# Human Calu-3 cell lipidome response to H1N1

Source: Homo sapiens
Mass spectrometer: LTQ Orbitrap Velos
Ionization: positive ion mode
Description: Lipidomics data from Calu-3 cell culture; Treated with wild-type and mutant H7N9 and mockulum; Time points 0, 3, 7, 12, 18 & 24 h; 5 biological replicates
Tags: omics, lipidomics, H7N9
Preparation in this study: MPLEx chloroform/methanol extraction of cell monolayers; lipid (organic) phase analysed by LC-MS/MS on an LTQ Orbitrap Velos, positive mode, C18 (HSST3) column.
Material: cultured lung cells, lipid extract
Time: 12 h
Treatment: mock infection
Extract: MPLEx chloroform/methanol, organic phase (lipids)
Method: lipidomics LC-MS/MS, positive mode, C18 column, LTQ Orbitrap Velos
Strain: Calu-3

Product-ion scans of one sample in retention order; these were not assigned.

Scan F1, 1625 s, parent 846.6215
MAIN PEAKS (> 20 %): m/z 829.4888 / 828.5220 / 661.6259
OTHER PEAKS (≤ 20 %): m/z 787.6455 / 786.4641 / 764.3439 / 760.6093 / 759.7140 / 744.4170 / 184.0864

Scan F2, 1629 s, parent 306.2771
MAIN PEAKS (> 20 %): m/z 306.2768
OTHER PEAKS (≤ 20 %): m/z 288.2247 / 288.1936 / 265.9421 / 264.9876 / 229.1782 / 223.8684 / 222.9768 / 220.0946 / 182.0834

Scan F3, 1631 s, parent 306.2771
MAIN PEAKS (> 20 %): m/z 300.9523 / 289.1228 / 288.3074 / 264.9938 / 246.2242
OTHER PEAKS (≤ 20 %): m/z 270.2447 / 262.2506 / 247.1539 / 230.1820 / 173.1026

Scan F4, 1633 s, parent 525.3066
MAIN PEAKS (> 20 %): m/z 403.1794 / 402.1870 / 327.1213 / 326.1385
OTHER PEAKS (≤ 20 %): m/z 507.3518 / 469.1493 / 401.2348 / 325.2372 / 310.1910 / 222.0434

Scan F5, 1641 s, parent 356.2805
MAIN PEAKS (> 20 %): m/z 316.8577 / 267.9678
OTHER PEAKS (≤ 20 %): m/z 332.9143 / 326.8531 / 287.0079 / 286.0091 / 285.0096 / 253.0065 / 227.9250 / 103.0755

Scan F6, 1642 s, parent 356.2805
MAIN PEAKS (> 20 %): m/z 339.3198 / 338.1251 / 315.2472 / 312.0470 / 297.2682 / 296.1955 / 286.0309 / 284.0753 / 269.0008 / 268.1349

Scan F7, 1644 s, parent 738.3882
MAIN PEAKS (> 20 %): m/z 738.3928 / 548.2357
OTHER PEAKS (≤ 20 %): m/z 720.5819 / 719.8619 / 695.3999 / 694.4823 / 682.3835 / 681.3850 / 639.6108 / 532.3257

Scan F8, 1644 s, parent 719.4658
MAIN PEAKS (> 20 %): m/z 192.1461 / 191.1427 / 184.0730
OTHER PEAKS (≤ 20 %): m/z 664.3354 / 530.2637 / 193.1494 / 185.0767 / 149.0959 / 136.0836 / 135.0805

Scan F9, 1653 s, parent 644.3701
MAIN PEAKS (> 20 %): m/z 627.6784 / 626.1598 / 612.8478 / 608.3000 / 588.5679 / 587.8303 / 585.3574 / 584.3373 / 327.2508 / 267.2658

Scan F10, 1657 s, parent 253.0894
MAIN PEAKS (> 20 %): m/z 235.1425 / 210.9846 / 195.0574 / 192.9455
OTHER PEAKS (≤ 20 %): m/z 217.1789 / 207.1920 / 197.1413 / 169.0981 / 151.0834 / 123.1055

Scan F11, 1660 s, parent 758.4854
MAIN PEAKS (> 20 %): m/z 503.2058 / 183.9792
OTHER PEAKS (≤ 20 %): m/z 741.5922 / 740.5635 / 702.4429 / 699.5721 / 698.4449 / 429.1691 / 414.9866 / 280.9704

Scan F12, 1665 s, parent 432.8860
MAIN PEAKS (> 20 %): m/z 322.8686 / 320.8857
OTHER PEAKS (≤ 20 %): m/z 415.2304 / 377.0961 / 318.9554 / 313.2682 / 312.3417 / 311.3861 / 210.8680 / 208.9218

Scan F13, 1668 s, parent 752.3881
MAIN PEAKS (> 20 %): m/z 752.3874 / 562.2519
OTHER PEAKS (≤ 20 %): m/z 709.3666 / 708.3600 / 695.3163 / 546.2574 / 530.2622 / 245.1149 / 213.1248 / 184.0732

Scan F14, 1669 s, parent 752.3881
MAIN PEAKS (> 20 %): m/z 752.3923 / 562.2824 / 530.2517
OTHER PEAKS (≤ 20 %): m/z 709.3901 / 708.4023 / 696.3466 / 695.3389 / 653.5426 / 546.3390 / 477.2489

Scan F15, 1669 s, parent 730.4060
MAIN PEAKS (> 20 %): m/z 238.2161 / 207.1376 / 205.1222 / 191.1427 / 184.0730
OTHER PEAKS (≤ 20 %): m/z 383.2426 / 266.2113 / 177.1269 / 151.0754 / 135.0801

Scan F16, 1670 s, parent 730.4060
MAIN PEAKS (> 20 %): m/z 712.4258 / 702.5298 / 674.3883 / 524.4165 / 496.3402 / 266.2093
OTHER PEAKS (≤ 20 %): m/z 713.5021 / 540.3792 / 383.3812 / 238.2554

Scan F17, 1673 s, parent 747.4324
MAIN PEAKS (> 20 %): m/z 184.0681
OTHER PEAKS (≤ 20 %): m/z 730.6381 / 729.9445 / 704.5388 / 692.4026 / 688.7616 / 563.6709 / 185.0785

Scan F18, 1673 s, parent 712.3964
MAIN PEAKS (> 20 %): m/z 191.1428
OTHER PEAKS (≤ 20 %): m/z 684.4001 / 600.2673 / 522.2588 / 205.1222 / 203.1061 / 177.1271 / 163.1487 / 149.0960 / 135.0804

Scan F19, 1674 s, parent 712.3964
MAIN PEAKS (> 20 %): m/z 712.3987 / 684.4429 / 656.3909
OTHER PEAKS (≤ 20 %): m/z 694.6895 / 693.9879 / 653.4735 / 600.2887 / 522.3303 / 325.2288 / 191.1183

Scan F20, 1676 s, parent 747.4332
MAIN PEAKS (> 20 %): m/z 183.9641
OTHER PEAKS (≤ 20 %): m/z 730.5199 / 729.5299 / 728.6771 / 606.5818 / 184.9727

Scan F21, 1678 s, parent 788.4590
MAIN PEAKS (> 20 %): m/z 788.4612 / 771.6478 / 770.4608 / 729.5662 / 603.6027 / 184.0637
OTHER PEAKS (≤ 20 %): m/z 745.1342 / 744.1444 / 686.1040 / 185.0869

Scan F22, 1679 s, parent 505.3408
MAIN PEAKS (> 20 %): m/z 496.7854 / 489.0928 / 488.3113 / 487.2921 / 447.4218 / 445.2973
OTHER PEAKS (≤ 20 %): m/z 462.0407 / 444.6790 / 443.4336 / 405.3811

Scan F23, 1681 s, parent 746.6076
MAIN PEAKS (> 20 %): m/z 183.9809
OTHER PEAKS (≤ 20 %): m/z 729.5282 / 728.4392 / 661.3022 / 605.6989 / 547.3878

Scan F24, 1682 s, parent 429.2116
MAIN PEAKS (> 20 %): m/z 429.2101 / 208.9530 / 98.9843
OTHER PEAKS (≤ 20 %): m/z 371.9579 / 370.9630 / 359.0284 / 341.0176 / 318.9222 / 317.0849 / 149.0447

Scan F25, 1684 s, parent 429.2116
MAIN PEAKS (> 20 %): m/z 429.2053 / 318.9030
OTHER PEAKS (≤ 20 %): m/z 411.2439 / 402.0360 / 370.8702 / 340.9861 / 317.1122 / 208.9144

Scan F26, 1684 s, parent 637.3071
MAIN PEAKS (> 20 %): m/z 581.2427 / 525.1801
OTHER PEAKS (≤ 20 %): m/z 637.3048 / 469.1183 / 393.0862 / 337.0237

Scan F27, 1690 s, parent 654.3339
MAIN PEAKS (> 20 %): m/z 645.1668 / 637.3371 / 636.2791 / 622.3725 / 609.9964 / 598.3810 / 595.4113 / 467.9615
OTHER PEAKS (≤ 20 %): m/z 638.1829 / 612.5374

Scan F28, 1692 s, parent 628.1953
MAIN PEAKS (> 20 %): m/z 610.4091 / 609.6652 / 601.1778 / 591.9187 / 568.4646 / 543.0163 / 532.1843 / 415.4839 / 342.2910 / 341.3976

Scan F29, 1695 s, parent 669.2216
MAIN PEAKS (> 20 %): m/z 652.3957 / 651.5192 / 613.3604 / 610.6451 / 609.1599 / 584.1415 / 557.2910 / 311.3227
OTHER PEAKS (≤ 20 %): m/z 632.5564 / 625.8102

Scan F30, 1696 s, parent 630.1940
MAIN PEAKS (> 20 %): m/z 613.6380 / 612.1720 / 587.0278 / 570.1251 / 545.0830 / 543.4073 / 542.0722 / 525.3905 / 485.3430 / 283.3517

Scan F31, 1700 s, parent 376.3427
MAIN PEAKS (> 20 %): m/z 359.1059 / 358.2123 / 340.3740 / 334.1981 / 332.3254 / 316.1179 / 288.1310 / 244.1433 / 168.0651 / 133.1679

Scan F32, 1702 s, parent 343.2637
MAIN PEAKS (> 20 %): m/z 325.1366 / 311.1947 / 293.1721 / 283.2170 / 269.1917
OTHER PEAKS (≤ 20 %): m/z 299.1893 / 287.3219 / 286.3546 / 243.1396 / 201.1659

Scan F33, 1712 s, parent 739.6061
MAIN PEAKS (> 20 %): m/z 721.4819 / 695.8164 / 681.6569 / 680.6024 / 679.3556 / 654.7605 / 653.6685 / 642.4478 / 641.5363 / 455.3571

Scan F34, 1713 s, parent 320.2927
MAIN PEAKS (> 20 %): m/z 320.2920
OTHER PEAKS (≤ 20 %): m/z 314.9942 / 98.9840

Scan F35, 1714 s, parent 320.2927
MAIN PEAKS (> 20 %): m/z 303.2474 / 302.1952 / 274.2285 / 260.1200
OTHER PEAKS (≤ 20 %): m/z 288.1601 / 284.0434 / 232.1031 / 219.1811 / 201.2123 / 151.1533

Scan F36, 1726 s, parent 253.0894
MAIN PEAKS (> 20 %): m/z 235.1182 / 210.9281 / 195.0953 / 193.0141 / 175.0049
OTHER PEAKS (≤ 20 %): m/z 236.0728 / 217.1769 / 177.0284 / 169.0308 / 147.1334

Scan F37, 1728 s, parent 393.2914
MAIN PEAKS (> 20 %): m/z 393.2966 / 337.0235 / 150.0266 / 149.0230
OTHER PEAKS (≤ 20 %): m/z 381.4402 / 236.9263 / 217.0159 / 155.0104 / 151.0270 / 106.9077

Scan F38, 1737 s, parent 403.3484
MAIN PEAKS (> 20 %): m/z 385.3593 / 384.3381 / 367.3725 / 366.3639
OTHER PEAKS (≤ 20 %): m/z 383.4099 / 365.4284 / 357.4299 / 272.2630 / 176.1126 / 175.0723

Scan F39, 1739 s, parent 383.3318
MAIN PEAKS (> 20 %): m/z 366.3909 / 365.2461 / 352.9437 / 297.9252 / 257.2967
OTHER PEAKS (≤ 20 %): m/z 317.3587 / 303.2352 / 243.2563 / 109.1340 / 95.0944

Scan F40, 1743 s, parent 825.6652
MAIN PEAKS (> 20 %): m/z 425.3981 / 424.3172 / 423.3676
OTHER PEAKS (≤ 20 %): m/z 808.7642 / 807.5137 / 799.3092 / 789.7657 / 766.6843 / 765.5774 / 727.5853

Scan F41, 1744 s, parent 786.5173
MAIN PEAKS (> 20 %): m/z 184.0185
OTHER PEAKS (≤ 20 %): m/z 769.6851 / 768.5209 / 740.5480 / 728.7451 / 727.5990 / 701.2275 / 504.4352 / 502.3117 / 392.2856

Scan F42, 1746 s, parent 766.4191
MAIN PEAKS (> 20 %): m/z 766.4194 / 668.4722 / 184.0730
OTHER PEAKS (≤ 20 %): m/z 707.4855 / 345.1858 / 328.1775 / 327.1764 / 291.2322 / 146.9816 / 133.0851

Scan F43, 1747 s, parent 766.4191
MAIN PEAKS (> 20 %): m/z 749.6072 / 748.4965 / 707.5479 / 668.5548
OTHER PEAKS (≤ 20 %): m/z 708.5774 / 706.2568 / 625.6628 / 548.2114 / 456.2800 / 184.1103

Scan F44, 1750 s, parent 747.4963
MAIN PEAKS (> 20 %): m/z 183.9945
OTHER PEAKS (≤ 20 %): m/z 730.5494 / 729.6923 / 728.9021 / 703.1699 / 687.2793 / 674.3433 / 220.1385 / 219.1962 / 185.0848

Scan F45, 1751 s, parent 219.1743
MAIN PEAKS (> 20 %): m/z 201.0809 / 177.0164 / 158.9983 / 145.0535
OTHER PEAKS (≤ 20 %): m/z 203.2297 / 185.0940 / 177.8656 / 156.1687 / 141.1051 / 93.0536

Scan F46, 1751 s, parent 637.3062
MAIN PEAKS (> 20 %): m/z 581.2422 / 525.1792
OTHER PEAKS (≤ 20 %): m/z 637.3030 / 469.1173 / 393.0856 / 337.0232

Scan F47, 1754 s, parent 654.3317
MAIN PEAKS (> 20 %): m/z 645.5454 / 637.9160 / 637.2939 / 636.3024 / 622.5849 / 610.3617 / 596.5959 / 568.6326 / 566.3340 / 549.4553

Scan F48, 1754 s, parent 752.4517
MAIN PEAKS (> 20 %): m/z 752.4528 / 533.2802 / 315.1142 / 314.1109
OTHER PEAKS (≤ 20 %): m/z 534.2836 / 532.2770 / 371.1765 / 370.1737 / 219.1740 / 152.0065

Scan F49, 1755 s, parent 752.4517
MAIN PEAKS (> 20 %): m/z 534.3162 / 533.2826 / 532.2936 / 315.0576 / 314.0611
OTHER PEAKS (≤ 20 %): m/z 735.3416 / 654.5273 / 589.4009 / 371.1699 / 370.2077

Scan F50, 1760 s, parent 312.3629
MAIN PEAKS (> 20 %): m/z 312.3622
OTHER PEAKS (≤ 20 %): m/z 256.2631 / 253.8898 / 240.2403 / 95.0858

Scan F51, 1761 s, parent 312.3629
MAIN PEAKS (> 20 %): m/z 294.1950 / 256.2897 / 240.2652 / 239.1724
OTHER PEAKS (≤ 20 %): m/z 295.1142 / 238.2099 / 222.2397 / 195.2115 / 183.1856 / 109.0860

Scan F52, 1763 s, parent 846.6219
MAIN PEAKS (> 20 %): m/z 828.7612 / 759.6144 / 661.6683
OTHER PEAKS (≤ 20 %): m/z 830.0779 / 810.5138 / 789.3578 / 787.7704 / 786.6174 / 726.7719 / 705.7483

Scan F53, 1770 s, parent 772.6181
MAIN PEAKS (> 20 %): m/z 755.7057 / 183.9882
OTHER PEAKS (≤ 20 %): m/z 754.6147 / 503.4194 / 385.4601

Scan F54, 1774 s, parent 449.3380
MAIN PEAKS (> 20 %): m/z 432.2577 / 431.3905 / 393.1244 / 255.2083 / 243.0438
OTHER PEAKS (≤ 20 %): m/z 433.1714 / 417.2239 / 408.0911 / 407.2264 / 281.1241

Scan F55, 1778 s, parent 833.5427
MAIN PEAKS (> 20 %): m/z 219.1742 / 184.0730
OTHER PEAKS (≤ 20 %): m/z 746.9502 / 746.4761 / 582.5995 / 185.0761 / 163.1111 / 125.0007 / 120.9042 / 94.9362

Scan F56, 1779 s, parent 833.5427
MAIN PEAKS (> 20 %): m/z 815.4508 / 789.6335 / 775.7290 / 746.5917 / 704.3379 / 648.5026
OTHER PEAKS (≤ 20 %): m/z 825.0922 / 816.3876 / 760.2283 / 735.6334

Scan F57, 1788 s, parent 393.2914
MAIN PEAKS (> 20 %): m/z 281.1080 / 280.1204 / 150.9478 / 149.9179 / 148.9784 / 113.1006
OTHER PEAKS (≤ 20 %): m/z 279.1160 / 263.1218 / 262.1257 / 114.1409

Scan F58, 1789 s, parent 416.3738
MAIN PEAKS (> 20 %): m/z 312.2911 / 311.2731 / 132.1166
OTHER PEAKS (≤ 20 %): m/z 399.3864 / 398.3320 / 133.1051 / 114.1056

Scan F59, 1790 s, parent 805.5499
MAIN PEAKS (> 20 %): m/z 184.0730
OTHER PEAKS (≤ 20 %): m/z 705.8759 / 607.6607 / 546.5780 / 453.8329 / 336.2678 / 322.2393 / 185.0761 / 146.9806 / 133.0859

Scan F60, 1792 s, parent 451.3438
MAIN PEAKS (> 20 %): m/z 434.1804 / 433.3793 / 410.1634 / 395.1943 / 244.9741
OTHER PEAKS (≤ 20 %): m/z 442.4440 / 432.7702 / 407.1080 / 393.3582 / 391.3298

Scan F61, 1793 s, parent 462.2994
MAIN PEAKS (> 20 %): m/z 179.0353 / 178.0276 / 163.0042 / 162.0089 / 137.0011
OTHER PEAKS (≤ 20 %): m/z 138.9929 / 121.9776 / 120.9822

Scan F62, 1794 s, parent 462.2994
MAIN PEAKS (> 20 %): m/z 177.9936 / 161.9300
OTHER PEAKS (≤ 20 %): m/z 178.9512 / 136.9272

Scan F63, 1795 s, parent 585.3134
MAIN PEAKS (> 20 %): m/z 576.5197 / 568.3618 / 567.2128 / 525.3977 / 461.4420 / 300.9522 / 194.9173
OTHER PEAKS (≤ 20 %): m/z 575.7370 / 549.2871 / 527.2723

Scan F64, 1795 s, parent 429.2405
MAIN PEAKS (> 20 %): m/z 208.9528 / 98.9842
OTHER PEAKS (≤ 20 %): m/z 371.9589 / 370.9628 / 361.9632 / 359.0276 / 341.0184 / 318.9218 / 159.0804 / 149.0448

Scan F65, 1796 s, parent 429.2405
MAIN PEAKS (> 20 %): m/z 318.8893
OTHER PEAKS (≤ 20 %): m/z 411.3580 / 402.0437 / 371.1016 / 341.0373 / 319.9242 / 208.9245

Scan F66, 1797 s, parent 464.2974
MAIN PEAKS (> 20 %): m/z 181.0333 / 180.0255 / 165.0020 / 164.0068 / 140.9908 / 138.9990
OTHER PEAKS (≤ 20 %): m/z 162.0087 / 150.9863 / 123.9756 / 122.9802

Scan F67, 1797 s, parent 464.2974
MAIN PEAKS (> 20 %): m/z 179.9896 / 163.9366
OTHER PEAKS (≤ 20 %): m/z 446.3744 / 422.1945 / 180.9606 / 179.0917 / 178.0293 / 164.9237 / 138.9346 / 123.0309

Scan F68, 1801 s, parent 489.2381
MAIN PEAKS (> 20 %): m/z 489.2377 / 487.1940
OTHER PEAKS (≤ 20 %): m/z 486.2724 / 471.3033 / 470.2993 / 458.2527 / 445.2230 / 369.2240 / 317.0858 / 263.1651

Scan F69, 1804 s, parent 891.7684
MAIN PEAKS (> 20 %): m/z 882.6235 / 874.5836 / 873.5835 / 832.6549 / 804.6190 / 608.0348 / 607.0168 / 491.2995
OTHER PEAKS (≤ 20 %): m/z 847.3954 / 793.8339

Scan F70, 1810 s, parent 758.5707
MAIN PEAKS (> 20 %): m/z 183.9973
OTHER PEAKS (≤ 20 %): m/z 741.4248 / 740.4924 / 699.5511 / 503.0770 / 429.1057 / 280.9900

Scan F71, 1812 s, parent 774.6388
MAIN PEAKS (> 20 %): m/z 183.9803
OTHER PEAKS (≤ 20 %): m/z 757.4733 / 756.5658 / 589.6899

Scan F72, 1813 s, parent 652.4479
MAIN PEAKS (> 20 %): m/z 635.2717 / 634.2814 / 369.0802 / 255.2139
OTHER PEAKS (≤ 20 %): m/z 637.4573 / 607.9022 / 606.5747 / 592.5300 / 367.1773 / 185.0355

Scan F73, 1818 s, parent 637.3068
MAIN PEAKS (> 20 %): m/z 581.2429 / 525.1799
OTHER PEAKS (≤ 20 %): m/z 637.3036 / 469.1176 / 393.0863 / 337.0238 / 330.2462 / 329.2427

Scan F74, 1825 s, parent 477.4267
MAIN PEAKS (> 20 %): m/z 468.0105 / 460.3380 / 459.2794 / 419.2751
OTHER PEAKS (≤ 20 %): m/z 442.3424 / 435.3778 / 418.4095 / 417.2881 / 415.7016 / 165.1460

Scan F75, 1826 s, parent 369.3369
MAIN PEAKS (> 20 %): m/z 351.2862 / 339.3206 / 327.1283 / 313.2361 / 309.0785 / 285.2237 / 281.1034 / 267.2127 / 243.2689
OTHER PEAKS (≤ 20 %): m/z 287.3292

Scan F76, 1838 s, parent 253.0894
MAIN PEAKS (> 20 %): m/z 235.1775 / 217.1711 / 211.1200
OTHER PEAKS (≤ 20 %): m/z 222.9159 / 203.2596 / 193.0175 / 191.0167 / 183.0761 / 151.0050 / 141.1333

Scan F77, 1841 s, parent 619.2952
MAIN PEAKS (> 20 %): m/z 619.3033 / 589.2899 / 563.2287
OTHER PEAKS (≤ 20 %): m/z 533.2271 / 507.1612 / 473.2539 / 417.2163 / 361.1147

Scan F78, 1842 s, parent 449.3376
MAIN PEAKS (> 20 %): m/z 432.2791 / 431.2748 / 393.1685 / 391.2249 / 389.3054
OTHER PEAKS (≤ 20 %): m/z 417.2449 / 405.2199 / 404.2582 / 364.8015 / 346.9953

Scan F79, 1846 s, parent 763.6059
MAIN PEAKS (> 20 %): m/z 665.4543 / 185.0766 / 184.0730
OTHER PEAKS (≤ 20 %): m/z 754.6722 / 625.5656 / 346.1073 / 343.1715 / 300.1409 / 186.0775 / 96.9541

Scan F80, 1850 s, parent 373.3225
MAIN PEAKS (> 20 %): m/z 261.1745 / 260.1602 / 242.1549
OTHER PEAKS (≤ 20 %): m/z 355.3357 / 259.1996 / 243.0949 / 241.2076 / 148.0332 / 130.1093 / 129.0032

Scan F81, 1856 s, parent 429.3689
MAIN PEAKS (> 20 %): m/z 208.9530 / 98.9842
OTHER PEAKS (≤ 20 %): m/z 371.9574 / 370.9626 / 361.9629 / 359.0280 / 341.0160 / 318.9215

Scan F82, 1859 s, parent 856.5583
MAIN PEAKS (> 20 %): m/z 838.8914 / 838.1249 / 812.3510 / 771.5492 / 769.6204 / 715.5311 / 638.3774 / 522.4082 / 184.0788
OTHER PEAKS (≤ 20 %): m/z 796.8021

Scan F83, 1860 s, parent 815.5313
MAIN PEAKS (> 20 %): m/z 798.6876 / 797.7266 / 756.4127 / 717.5590 / 505.2816 / 431.2754 / 184.0743
OTHER PEAKS (≤ 20 %): m/z 643.6143 / 608.7163 / 311.2460

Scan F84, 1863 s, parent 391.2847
MAIN PEAKS (> 20 %): m/z 279.0807 / 260.9954 / 148.9572 / 113.0745
OTHER PEAKS (≤ 20 %): m/z 166.9572 / 71.0812

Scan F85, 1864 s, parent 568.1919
MAIN PEAKS (> 20 %): m/z 519.0970 / 371.1406
OTHER PEAKS (≤ 20 %): m/z 551.4276 / 550.4865 / 549.4841 / 510.3718 / 508.3120

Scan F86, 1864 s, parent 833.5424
MAIN PEAKS (> 20 %): m/z 498.2221 / 486.2226 / 219.1740 / 184.0728 / 163.1116 / 107.0491
OTHER PEAKS (≤ 20 %): m/z 592.2654 / 546.2593 / 380.1810 / 213.0910

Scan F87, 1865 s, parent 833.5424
MAIN PEAKS (> 20 %): m/z 704.3121 / 648.2722 / 592.2100
OTHER PEAKS (≤ 20 %): m/z 746.5569 / 593.1252

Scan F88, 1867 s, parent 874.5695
MAIN PEAKS (> 20 %): m/z 857.4956 / 856.3439 / 815.8125 / 787.5925 / 689.6743 / 590.3221
OTHER PEAKS (≤ 20 %): m/z 865.5844 / 789.4172 / 776.7413 / 773.5620

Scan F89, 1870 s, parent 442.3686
MAIN PEAKS (> 20 %): m/z 331.1001 / 323.2256 / 322.1911 / 296.8808 / 230.8680 / 188.1431 / 151.8132 / 139.0588

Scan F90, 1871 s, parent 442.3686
MAIN PEAKS (> 20 %): m/z 426.3463 / 425.2086 / 383.2863 / 370.2812
OTHER PEAKS (≤ 20 %): m/z 401.0834 / 399.2434 / 369.2372 / 313.2438 / 311.1385 / 271.0670

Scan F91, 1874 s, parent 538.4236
MAIN PEAKS (> 20 %): m/z 538.4162 / 521.2133 / 520.3079 / 505.2286
OTHER PEAKS (≤ 20 %): m/z 522.2266 / 479.0928 / 477.3503 / 283.0750 / 270.0611 / 269.1352

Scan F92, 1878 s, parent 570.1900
MAIN PEAKS (> 20 %): m/z 553.4186 / 552.4463 / 521.2112 / 509.4145 / 371.1948
OTHER PEAKS (≤ 20 %): m/z 562.0783 / 551.6204 / 512.2218 / 486.3952 / 373.0828

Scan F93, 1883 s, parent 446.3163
MAIN PEAKS (> 20 %): m/z 431.2740 / 241.1971 / 228.0878
OTHER PEAKS (≤ 20 %): m/z 432.2934 / 430.2523 / 429.1825 / 428.1495 / 401.8086 / 386.1537

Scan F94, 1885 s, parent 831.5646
MAIN PEAKS (> 20 %): m/z 813.5603 / 646.7484 / 184.0328
OTHER PEAKS (≤ 20 %): m/z 817.1417 / 814.6356 / 809.2162 / 772.7206 / 770.6462 / 672.0203 / 549.3406

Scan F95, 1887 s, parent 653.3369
MAIN PEAKS (> 20 %): m/z 653.3368 / 597.2731
OTHER PEAKS (≤ 20 %): m/z 541.2112 / 447.1689 / 367.2033 / 337.1923 / 311.1404 / 297.1250 / 283.1092 / 281.1297

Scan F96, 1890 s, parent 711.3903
MAIN PEAKS (> 20 %): m/z 693.4061 / 653.5547 / 652.9043 / 651.2062 / 613.4973 / 591.6992
OTHER PEAKS (≤ 20 %): m/z 692.5325 / 675.5793 / 586.4681 / 577.2133

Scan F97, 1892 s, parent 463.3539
MAIN PEAKS (> 20 %): m/z 446.2503 / 445.3711 / 421.4780 / 407.1894 / 403.1830 / 255.2073
OTHER PEAKS (≤ 20 %): m/z 427.5206 / 419.1535 / 405.2074 / 117.0805

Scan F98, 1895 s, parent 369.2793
MAIN PEAKS (> 20 %): m/z 369.2821 / 351.1877 / 327.0828
OTHER PEAKS (≤ 20 %): m/z 352.2929 / 313.1233 / 287.2196 / 285.2059 / 281.1407 / 267.2715 / 85.0571

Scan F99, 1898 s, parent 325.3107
MAIN PEAKS (> 20 %): m/z 325.3117 / 307.2597 / 265.0179 / 257.2248 / 69.0848
OTHER PEAKS (≤ 20 %): m/z 308.2747 / 289.3479 / 253.3183 / 235.2733 / 233.2933

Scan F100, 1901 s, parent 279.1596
MAIN PEAKS (> 20 %): m/z 279.1568 / 261.2110 / 205.0097 / 167.0537 / 149.0438
OTHER PEAKS (≤ 20 %): m/z 262.1761 / 251.1001 / 237.2552 / 233.1411 / 219.1800
